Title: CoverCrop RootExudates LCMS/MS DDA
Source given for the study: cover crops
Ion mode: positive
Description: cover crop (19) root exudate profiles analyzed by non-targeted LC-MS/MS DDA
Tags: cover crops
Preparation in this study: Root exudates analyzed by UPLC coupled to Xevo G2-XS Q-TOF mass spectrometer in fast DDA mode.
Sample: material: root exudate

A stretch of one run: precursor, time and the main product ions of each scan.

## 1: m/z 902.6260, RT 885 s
902.620 (100) 59.018 (1) 814.229 (1)
618.177 (1) 715.253 (1) 876.601 (1)
667.706 (1) 274.178 (1) 609.391 (1)
644.511 (1) 886.615 (1)

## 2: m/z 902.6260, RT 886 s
902.619 (100) 682.006 (2) 668.891 (1)
872.586 (1) 620.410 (1) 751.793 (1)
632.607 (1) 457.703 (1) 377.375 (1)
728.411 (1) 129.015 (1) 465.246 (1)
634.312 (1) 222.123 (1) 875.560 (1)
528.092 (1) 581.682 (1) 777.179 (1)

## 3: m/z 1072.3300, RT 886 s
371.101 (100) 445.116 (35) 372.094 (30)
519.153 (26) 429.109 (22) 373.106 (22)
356.079 (21) 430.103 (18) 429.098 (18)
357.063 (18) 297.082 (17) 372.118 (16)
489.074 (15) 503.105 (14) 356.065 (14)
355.071 (13) 446.125 (11) 281.049 (11)
484.836 (10) 446.111 (10) 577.128 (9)
445.133 (8) 369.122 (8) 504.101 (7)
297.068 (6) 520.152 (6) 1055.875 (6)
153.164 (5) 221.088 (5) 504.120 (5)
221.078 (5) 1037.687 (5) 341.019 (4)
355.080 (4) 429.078 (4) 519.125 (4)

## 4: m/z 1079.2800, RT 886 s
1079.266 (100) 903.108 (3) 449.120 (2)
153.089 (2) 223.079 (2) 742.566 (2)
613.072 (2) 822.867 (2) 1058.891 (2)
581.148 (1)

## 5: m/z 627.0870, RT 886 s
467.826 (100) 175.073 (73) 524.836 (62)
525.342 (62) 181.088 (60) 448.286 (60)
186.118 (50) 546.943 (44) 404.213 (42)
484.938 (42) 351.222 (40) 415.259 (40)
442.883 (40) 85.099 (38) 342.726 (38)
610.553 (38)

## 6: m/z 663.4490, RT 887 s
127.075 (100) 186.113 (96) 607.374 (93)
217.942 (86) 632.420 (86) 552.345 (75)
567.335 (75) 327.078 (71) 523.243 (68)
552.324 (64) 629.577 (64)

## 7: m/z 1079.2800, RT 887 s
538.860 (100) 543.283 (82) 1012.885 (69)
1077.076 (67) 979.189 (64) 870.392 (62)
900.159 (53) 556.949 (49) 791.586 (47)
356.081 (44) 910.903 (44) 655.130 (40)

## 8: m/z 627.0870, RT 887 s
133.089 (100) 438.271 (71) 197.123 (54)
310.259 (54) 415.259 (54) 449.063 (52)
559.527 (45) 72.079 (38) 235.183 (36)
305.123 (32)

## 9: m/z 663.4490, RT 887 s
309.227 (100) 327.038 (75) 623.507 (70)
495.262 (57) 351.151 (55) 552.342 (55)
595.484 (50) 647.598 (48) 609.320 (45)

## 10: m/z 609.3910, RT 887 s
230.007 (100) 478.982 (82) 491.405 (73)
556.532 (73) 74.096 (67) 569.387 (67)
74.087 (64) 263.122 (61) 351.173 (61)
367.047 (61) 537.524 (55)

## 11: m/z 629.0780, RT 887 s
503.919 (100) 428.204 (84) 386.187 (50)
264.238 (48) 563.841 (48) 415.246 (44)
95.083 (40) 149.129 (36)

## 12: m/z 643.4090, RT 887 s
307.185 (100) 582.986 (100) 513.003 (74)
333.327 (68) 456.159 (66) 316.999 (63)
586.528 (63) 394.257 (58) 345.247 (55)
224.090 (53) 314.202 (53) 579.346 (47)
